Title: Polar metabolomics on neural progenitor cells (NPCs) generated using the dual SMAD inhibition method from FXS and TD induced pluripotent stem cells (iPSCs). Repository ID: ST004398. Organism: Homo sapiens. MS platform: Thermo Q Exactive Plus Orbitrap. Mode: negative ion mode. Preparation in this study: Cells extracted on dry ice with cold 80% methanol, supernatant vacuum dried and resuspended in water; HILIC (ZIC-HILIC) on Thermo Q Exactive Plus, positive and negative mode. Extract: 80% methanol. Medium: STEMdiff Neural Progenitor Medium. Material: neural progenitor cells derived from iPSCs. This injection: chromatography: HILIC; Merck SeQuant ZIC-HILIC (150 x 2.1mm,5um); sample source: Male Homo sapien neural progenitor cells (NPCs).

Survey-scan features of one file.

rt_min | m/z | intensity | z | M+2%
9.50 | 176.935 | 8.6e7 | 1 | 2
9.50 | 158.924 | 5.2e6 | - | -
9.50 | 98.972 | 1.9e6 | - | -
9.51 | 414.846 | 1.8e7 | 1 | 2
9.53 | 78.958 | 8.2e7 | - | -
9.53 | 134.016 | 2.3e6 | - | -
9.53 | 259.022 | 2.1e6 | - | -
9.55 | 96.968 | 2.0e8 | 1 | -
9.55 | 512.823 | 7.0e6 | - | -
9.58 | 333.059 | 4.5e6 | 1 | 4
9.58 | 93.033 | 2.4e6 | - | -
9.58 | 121.028 | 1.9e6 | - | -
9.60 | 480.982 | 1.3e6 | 1 | -
9.62 | 133.013 | 2.2e8 | 1 | 1
9.62 | 115.002 | 2.2e7 | 1 | 1
9.63 | 275.022 | 8.0e6 | 1 | 2
9.63 | 274.025 | 1.9e6 | - | -
9.63 | 237.980 | 1.2e6 | - | -
9.65 | 238.977 | 4.9e6 | 1 | 3
9.65 | 179.055 | 4.3e6 | 1 | -
9.65 | 91.029 | 2.9e6 | - | -
9.65 | 221.060 | 5.9e6 | 1 | -
9.67 | 216.928 | 1.4e6 | - | -
9.69 | 168.990 | 3.4e6 | 1 | -
9.69 | 314.906 | 2.1e6 | - | -
9.72 | 96.968 | 6.1e7 | - | -
9.72 | 445.053 | 3.5e6 | 1 | 3
9.74 | 107.035 | 1.7e7 | - | -
9.74 | 94.003 | 1.7e6 | - | -
9.77 | 78.958 | 1.9e7 | - | -
9.79 | 254.913 | 1.7e6 | - | -
9.81 | 82.028 | 3.7e6 | 1 | -
9.81 | 124.050 | 3.0e6 | - | -
9.81 | 82.040 | 2.0e6 | - | -
9.81 | 138.066 | 1.4e6 | - | -
9.84 | 391.967 | 1.3e6 | 1 | 3
9.86 | 293.990 | 1.3e6 | 1 | -
9.88 | 196.012 | 7.3e6 | 1 | -
9.91 | 106.040 | 5.1e7 | 1 | 2
9.91 | 109.039 | 1.4e7 | - | -
9.91 | 132.056 | 1.1e7 | 1 | -
9.91 | 91.029 | 7.9e6 | - | -
9.91 | 148.051 | 6.4e6 | - | -
9.91 | 122.035 | 6.3e6 | 1 | -
9.91 | 134.035 | 5.4e6 | - | -
9.91 | 136.050 | 5.2e6 | 1 | -
9.91 | 121.051 | 5.0e6 | - | -
9.91 | 120.056 | 4.7e6 | - | -
9.91 | 92.024 | 4.5e6 | - | -
9.91 | 105.045 | 4.3e6 | - | -
9.91 | 171.067 | 4.0e6 | - | -
9.91 | 159.067 | 3.6e6 | - | -
9.91 | 107.024 | 3.6e6 | - | -
9.91 | 150.066 | 3.5e6 | 1 | -
9.91 | 121.040 | 3.1e6 | - | -
9.91 | 186.078 | 3.1e6 | - | -
9.91 | 123.055 | 2.9e6 | - | -
9.91 | 162.066 | 2.7e6 | - | -
9.91 | 149.046 | 2.4e6 | - | -
9.91 | 423.023 | 2.3e6 | 1 | 4
9.91 | 161.046 | 2.1e6 | - | -
9.91 | 202.073 | 2.1e6 | - | -
9.91 | 144.056 | 2.0e6 | - | -
9.91 | 177.077 | 2.0e6 | - | -
9.91 | 125.034 | 2.0e6 | - | -
9.91 | 198.078 | 1.9e6 | - | -
9.91 | 173.082 | 1.6e6 | - | -
9.91 | 152.045 | 1.6e6 | - | -
9.91 | 201.078 | 1.3e6 | - | -
9.91 | 188.057 | 1.2e6 | - | -
9.91 | 178.061 | 1.2e6 | - | -
9.93 | 135.029 | 2.8e7 | 1 | 6
9.93 | 207.014 | 6.1e6 | 1 | -
9.93 | 426.023 | 1.5e6 | 1 | -
9.94 | 565.048 | 4.0e7 | 1 | 5
9.94 | 505.989 | 2.3e7 | 1 | 3
9.94 | 527.958 | 4.2e6 | 1 | 15
9.95 | 263.475 | 2.2e6 | - | -
9.95 | 282.020 | 1.2e6 | 1 | -
9.98 | 402.995 | 3.6e6 | 1 | 3
10.00 | 83.024 | 9.9e6 | - | -
10.00 | 81.044 | 3.0e6 | - | -
10.00 | 93.033 | 2.4e6 | - | -
10.00 | 86.023 | 1.6e6 | - | -
10.00 | 74.023 | 1.5e6 | - | -
10.07 | 106.040 | 3.6e7 | - | -
10.12 | 175.035 | 1.6e6 | - | -
10.15 | 132.029 | 1.5e6 | - | -
10.17 | 259.023 | 2.9e6 | 1 | 2
10.26 | 401.061 | 8.0e6 | - | -
10.26 | 184.985 | 5.8e6 | 1 | -
10.26 | 128.034 | 2.6e6 | - | -
10.26 | 111.055 | 1.4e6 | - | -
10.26 | 138.066 | 1.4e6 | - | -
10.27 | 303.084 | 3.2e7 | 1 | 2
10.27 | 489.077 | 5.7e6 | 1 | 4
10.29 | 107.035 | 2.0e7 | - | -
10.29 | 145.051 | 1.1e7 | 1 | 4
10.29 | 285.073 | 9.8e6 | 1 | 2
10.29 | 131.035 | 6.1e6 | 1 | 23
10.29 | 163.062 | 4.8e6 | 1 | 3
10.29 | 130.040 | 4.2e6 | 1 | 11
10.29 | 118.040 | 4.2e6 | 1 | -
10.29 | 134.035 | 4.1e6 | 1 | -
10.29 | 157.051 | 4.0e6 | 1 | -
10.29 | 133.051 | 4.0e6 | 1 | -
10.29 | 105.045 | 3.7e6 | 1 | -
10.29 | 175.062 | 2.7e6 | - | -
10.29 | 147.067 | 2.7e6 | 1 | -
10.29 | 90.008 | 2.6e6 | - | -
10.29 | 189.077 | 2.5e6 | 1 | -
10.29 | 93.008 | 2.1e6 | - | -
10.29 | 173.046 | 1.9e6 | - | -
10.29 | 146.035 | 1.8e6 | - | -
10.29 | 160.051 | 1.8e6 | - | -
10.29 | 119.024 | 1.8e6 | - | -
10.29 | 172.062 | 1.7e6 | - | -
10.29 | 187.062 | 1.7e6 | - | -
10.29 | 146.071 | 1.4e6 | - | -
10.29 | 116.024 | 1.4e6 | - | -
10.29 | 216.089 | 1.3e6 | - | -
10.29 | 135.055 | 1.2e6 | - | -
10.29 | 214.073 | 1.2e6 | - | -
10.29 | 184.062 | 1.2e6 | - | -
10.38 | 135.029 | 7.1e6 | - | -
10.41 | 106.040 | 3.2e7 | - | -
10.45 | 289.068 | 2.0e6 | 1 | 1
10.45 | 216.928 | 1.2e6 | - | -
10.50 | 168.980 | 8.8e6 | 1 | 5
10.53 | 195.007 | 1.5e6 | - | -
10.60 | 254.991 | 2.4e6 | 1 | 3
10.60 | 236.023 | 2.0e6 | 1 | 5
10.67 | 78.958 | 5.2e6 | - | -
10.69 | 106.040 | 3.1e7 | - | -
10.69 | 166.974 | 3.9e6 | 1 | -
10.72 | 89.023 | 5.2e6 | - | -
10.72 | 88.987 | 1.3e6 | - | -
10.75 | 633.128 | 1.7e6 | 1 | 8
10.77 | 611.145 | 2.4e7 | 1 | 10
10.79 | 305.069 | 3.8e6 | 2 | -
10.81 | 261.073 | 1.6e6 | 1 | 2
10.82 | 247.057 | 5.2e6 | 1 | 1
10.82 | 229.046 | 1.6e6 | 1 | -
10.84 | 134.035 | 3.8e6 | - | -
10.84 | 120.055 | 3.0e6 | - | -
10.86 | 96.959 | 1.5e7 | - | -
10.91 | 194.927 | 3.6e6 | - | -
10.91 | 93.033 | 2.4e6 | - | -
10.94 | 482.962 | 6.8e6 | 1 | 3
10.96 | 173.008 | 3.2e6 | - | -
10.96 | 504.930 | 1.2e6 | 1 | 16
10.98 | 91.029 | 5.2e6 | - | -
10.98 | 294.994 | 2.2e6 | 1 | -
11.00 | 83.024 | 8.4e6 | - | -
11.00 | 85.028 | 1.6e6 | - | -
11.03 | 372.971 | 1.8e6 | 1 | 6
11.05 | 191.019 | 9.5e7 | 1 | 1
11.05 | 111.007 | 8.8e6 | 1 | -
11.05 | 173.008 | 6.9e6 | 1 | -
11.05 | 129.018 | 4.0e6 | 1 | -
11.08 | 93.033 | 2.2e6 | - | -
11.10 | 134.035 | 3.2e6 | - | -
11.10 | 118.040 | 2.8e6 | - | -
11.10 | 82.040 | 1.5e6 | - | -
11.12 | 91.029 | 4.7e6 | - | -
11.12 | 122.035 | 4.6e6 | - | -
11.12 | 136.051 | 3.1e6 | - | -
11.12 | 107.024 | 1.9e6 | - | -
11.15 | 338.989 | 9.6e6 | 1 | 3
11.22 | 91.029 | 4.2e6 | - | -
11.22 | 120.056 | 2.2e6 | - | -
11.22 | 78.958 | 2.0e6 | - | -
11.27 | 481.978 | 1.2e6 | 1 | 3
11.46 | 134.035 | 2.5e6 | - | -
11.58 | 422.088 | 2.4e6 | 1 | 3
11.63 | 91.029 | 3.1e6 | - | -
11.67 | 78.958 | 1.6e6 | - | -
11.70 | 106.040 | 2.0e7 | - | -
11.70 | 118.040 | 1.6e6 | - | -
11.75 | 78.958 | 1.7e6 | - | -
11.84 | 106.040 | 2.5e7 | - | -
11.84 | 91.029 | 4.3e6 | - | -
12.13 | 106.040 | 2.2e7 | - | -
12.27 | 106.040 | 2.5e7 | - | -
12.34 | 172.957 | 1.5e6 | - | -
12.34 | 78.958 | 1.3e6 | - | -
12.39 | 122.035 | 4.6e6 | 1 | -
12.39 | 107.024 | 2.3e6 | - | -
12.42 | 106.040 | 3.2e7 | - | -
12.42 | 107.035 | 1.5e7 | - | -
12.42 | 134.035 | 3.7e6 | - | -
12.42 | 136.050 | 3.3e6 | - | -
12.42 | 92.024 | 2.7e6 | - | -
12.42 | 118.040 | 2.7e6 | 1 | -
12.42 | 120.056 | 2.6e6 | - | -
12.58 | 106.040 | 1.7e7 | - | -
12.58 | 83.024 | 4.5e6 | - | -
12.58 | 342.044 | 3.0e6 | 1 | 3
12.58 | 110.023 | 2.2e6 | - | -
12.61 | 320.062 | 7.7e7 | 1 | 2
